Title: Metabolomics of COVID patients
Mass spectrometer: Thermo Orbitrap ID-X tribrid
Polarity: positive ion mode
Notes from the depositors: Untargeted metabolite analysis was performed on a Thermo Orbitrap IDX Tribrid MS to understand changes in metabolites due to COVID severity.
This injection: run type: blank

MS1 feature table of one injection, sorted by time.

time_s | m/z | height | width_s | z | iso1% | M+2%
172 | 132.9585 | 1.5e6 | 8 | - | - | -
172 | 177.9561 | 1.4e6 | 6 | - | - | -
172 | 88.9687 | 3.6e5 | 2 | - | - | -
172 | 146.9966 | 1.6e5 | 3 | - | - | -
173 | 76.9535 | 3.3e5 | 3 | - | - | -
173 | 119.0858 | 1.0e6 | 5 | - | - | -
173 | 72.9374 | 9.9e5 | 34 | - | - | -
173 | 108.9594 | 2.2e5 | 8 | - | - | -
173 | 105.9714 | 2.1e5 | 49 | - | - | -
173 | 116.9483 | 1.6e5 | 3 | - | - | -
174 | 141.0027 | 4.3e5 | 5 | - | - | -
174 | 120.9432 | 2.0e5 | 6 | - | - | -
174 | 117.9714 | 7.4e5 | 3 | 1 | 3 | -
176 | 79.0215 | 5.0e5 | 8 | - | - | -
176 | 104.9484 | 6.3e5 | 8 | - | - | -
176 | 104.9636 | 2.4e6 | 2 | - | - | -
176 | 117.9714 | 7.6e5 | 2 | - | - | -
176 | 73.9452 | 3.8e5 | 3 | - | - | -
176 | 106.9438 | 2.6e5 | 2 | - | - | -
176 | 271.9097 | 1.7e5 | 173 | - | - | -
177 | 116.9862 | 3.0e6 | 2 | - | - | -
177 | 88.9687 | 4.2e5 | 3 | - | - | -
178 | 177.9561 | 1.3e6 | 2 | - | - | -
179 | 88.0760 | 4.7e5 | 18 | - | - | -
179 | 149.0235 | 1.6e6 | 20 | - | - | -
179 | 103.9558 | 9.0e5 | 8 | - | - | -
179 | 117.9714 | 7.6e5 | 7 | - | - | -
179 | 172.9925 | 3.1e5 | 60 | - | - | -
180 | 72.9374 | 8.6e5 | 2 | - | - | -
180 | 79.0215 | 4.9e5 | 2 | - | - | -
181 | 116.9863 | 3.2e6 | 2 | - | - | -
181 | 118.9792 | 1.4e6 | 11 | - | - | -
181 | 73.9452 | 3.6e5 | 15 | - | - | -
182 | 134.9589 | 2.7e6 | 15 | - | - | -
182 | 161.9816 | 1.1e6 | 12 | - | - | -
182 | 76.9535 | 3.9e5 | 9 | - | - | -
182 | 108.9594 | 2.8e5 | 2 | - | - | -
182 | 146.9966 | 1.4e5 | 13 | - | - | -
182 | 119.0857 | 1.0e6 | 13 | - | - | -
182 | 79.0215 | 4.5e5 | 4 | - | - | -
